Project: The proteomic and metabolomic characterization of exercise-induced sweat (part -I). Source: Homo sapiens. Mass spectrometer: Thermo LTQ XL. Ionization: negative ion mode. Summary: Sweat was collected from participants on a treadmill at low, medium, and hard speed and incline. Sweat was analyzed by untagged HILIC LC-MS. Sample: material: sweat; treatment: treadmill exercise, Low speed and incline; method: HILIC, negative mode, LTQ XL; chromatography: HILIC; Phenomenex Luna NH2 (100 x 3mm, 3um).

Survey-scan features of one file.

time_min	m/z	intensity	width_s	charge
15.92	115.041	2.8e4	2	-
15.92	193.054	2.4e4	3	-
15.93	257.071	6.5e4	18	-
15.94	128.036	3.1e4	1	-
15.99	121.030	4.1e4	18	-
15.99	166.015	3.5e4	7	-
16.00	128.960	4.5e4	24	-
16.01	186.813	2.8e4	3	-
16.03	193.055	2.9e4	3	-
16.04	135.031	2.4e4	1	-
16.06	166.015	3.5e4	6	-
16.07	193.054	3.5e4	2	-
16.10	135.030	2.8e4	3	-
16.10	186.811	3.8e4	5	-
16.11	247.041	2.7e4	4	-
16.17	166.015	3.0e4	3	-
16.17	121.030	3.3e4	3	-
16.19	247.041	3.3e4	2	-
16.21	193.054	2.7e4	3	-
16.23	166.015	4.0e4	2	-
16.26	186.817	3.4e4	1	-
16.29	137.009	3.3e4	3	-
16.33	128.960	4.9e4	20	-
16.33	166.015	3.6e4	9	-
16.33	193.054	3.2e4	4	-
16.34	247.042	3.4e4	1	-
16.38	247.042	2.6e4	2	-
16.39	121.030	4.2e4	3	-
16.40	193.054	3.0e4	1	-
16.45	166.015	3.9e4	2	-
16.48	247.041	2.8e4	1	-
16.48	166.015	3.7e4	4	-
16.49	121.030	3.7e4	4	-
16.50	186.806	3.6e4	1	-
16.54	186.820	2.8e4	2	-
16.59	121.030	3.5e4	7	-
16.59	166.015	3.4e4	3	-
16.59	137.010	2.4e4	3	-
16.68	128.960	4.7e4	11	-
16.74	121.030	3.3e4	10	-
16.74	166.015	3.1e4	4	-
16.81	193.054	3.3e4	4	-
16.84	137.010	2.5e4	1	-
16.87	137.010	2.9e4	3	-
16.88	193.054	2.9e4	3	-
16.90	121.030	3.0e4	2	-
16.90	186.813	3.1e4	2	-
16.94	166.015	3.5e4	7	-
16.98	186.804	3.2e4	3	-
17.03	166.015	2.8e4	4	-
17.06	121.030	3.3e4	4	-
17.09	166.015	3.2e4	6	-
17.10	186.800	4.2e4	1	-
17.11	121.030	3.2e4	2	-
17.12	128.960	5.0e4	35	-
17.16	137.010	2.8e4	2	-
17.17	121.030	2.7e4	3	-
17.23	166.015	2.5e4	2	-
17.27	186.816	2.9e4	2	-
17.33	186.812	3.7e4	2	-
17.36	193.054	2.7e4	1	-
17.38	166.015	3.4e4	2	-
17.42	121.030	3.3e4	5	-
17.45	166.015	2.8e4	1	-
17.45	186.800	2.7e4	2	-
17.52	121.030	3.2e4	7	-
17.56	166.015	2.7e4	3	-
17.58	193.055	2.4e4	6	-
17.67	193.054	2.9e4	3	-
17.69	186.792	2.8e4	3	-
17.71	166.015	2.8e4	3	-
17.71	121.030	2.9e4	2	-
17.79	186.803	3.9e4	2	-
17.79	121.030	3.2e4	7	-
17.81	129.056	4.7e4	23	-
17.81	193.055	2.4e4	3	-
17.84	166.015	3.4e4	9	-
17.90	186.793	2.7e4	3	-
17.94	121.030	2.8e4	6	-
17.94	193.054	3.4e4	5	-
18.06	186.810	2.9e4	2	-
18.26	128.035	2.6e4	2	-
18.29	121.030	4.5e4	5	-
18.29	137.010	3.2e4	2	-
18.33	137.009	2.5e4	1	-
18.35	186.818	2.6e4	1	-
18.35	193.054	3.3e4	5	-
18.39	121.030	2.8e4	5	-
18.47	186.808	3.0e4	3	-
18.47	166.016	2.5e4	4	-
18.48	100.961	5.1e4	14	-
18.69	129.056	4.9e4	39	-
18.70	186.806	3.0e4	3	-
18.71	128.036	3.1e4	3	-
18.71	193.055	2.7e4	2	-
18.72	121.030	2.9e4	7	-
18.72	166.016	2.6e4	2	-
18.76	137.009	3.0e4	2	-
18.83	193.053	3.2e4	3	-
18.84	121.030	2.9e4	3	-
18.91	186.811	3.5e4	1	-
18.92	193.054	3.0e4	5	-
19.00	186.811	2.8e4	3	-
19.01	193.055	3.1e4	7	-
19.08	121.030	3.7e4	4	-
19.10	186.812	3.0e4	2	-
19.14	186.818	3.1e4	2	-
19.14	186.802	2.9e4	3	-
19.17	129.056	3.7e4	13	-
19.19	186.813	2.7e4	1	-
19.20	121.030	3.1e4	4	-
19.20	137.010	2.8e4	3	-
19.25	186.796	2.7e4	4	-
19.28	129.056	3.9e4	11	-
19.30	166.015	2.7e4	6	-
19.30	121.030	2.3e4	2	-
19.35	121.030	2.5e4	2	-
19.44	121.030	2.7e4	5	-
19.45	193.054	2.9e4	10	-
19.48	166.015	3.0e4	3	-
19.54	137.010	3.1e4	2	-
19.55	186.814	3.3e4	3	-
19.55	186.804	2.6e4	2	-
19.67	186.791	2.9e4	2	-
19.69	193.054	3.1e4	2	-
19.74	193.054	3.0e4	2	-
19.84	193.054	2.6e4	6	-
19.89	121.030	2.8e4	10	-
19.93	121.030	2.5e4	2	-
19.96	193.054	2.6e4	3	-
20.01	166.015	2.6e4	3	-
20.01	121.030	2.4e4	6	-
20.05	186.821	2.3e4	2	-
20.06	137.010	2.6e4	3	-
20.08	193.055	2.7e4	1	-
20.13	193.054	3.7e4	6	-
20.14	186.819	3.2e4	2	-
20.15	100.961	4.3e4	15	-
20.16	186.807	2.5e4	2	-
20.26	121.030	3.1e4	5	-
20.28	186.813	2.9e4	4	-
20.30	186.796	2.5e4	1	-
20.32	121.030	3.5e4	4	-
20.39	193.054	3.8e4	7	-
20.40	137.010	2.4e4	2	-
20.47	186.813	2.3e4	1	-
20.48	121.030	3.0e4	11	-
20.49	193.054	3.4e4	9	-
20.66	193.054	3.8e4	4	-
20.69	128.960	4.5e4	3	-
20.75	193.054	4.1e4	5	-
20.82	186.804	3.0e4	3	-
20.88	186.820	2.4e4	1	-
20.89	193.054	3.3e4	6	-
20.90	137.010	3.7e4	6	-
20.96	121.030	2.7e4	8	-
20.98	186.805	2.4e4	2	-
21.00	186.828	2.9e4	3	-
21.11	121.030	2.5e4	1	-
21.15	129.056	3.1e4	11	-
21.16	186.819	2.9e4	3	-
21.17	193.054	3.2e4	5	-
21.19	121.030	2.8e4	2	-
21.28	186.823	2.5e4	2	-
21.31	121.030	3.6e4	2	-
21.31	186.791	3.1e4	2	-
21.32	129.056	4.0e4	16	-
21.34	137.010	2.5e4	3	-
21.43	121.030	2.5e4	3	-
21.44	186.809	3.0e4	2	-
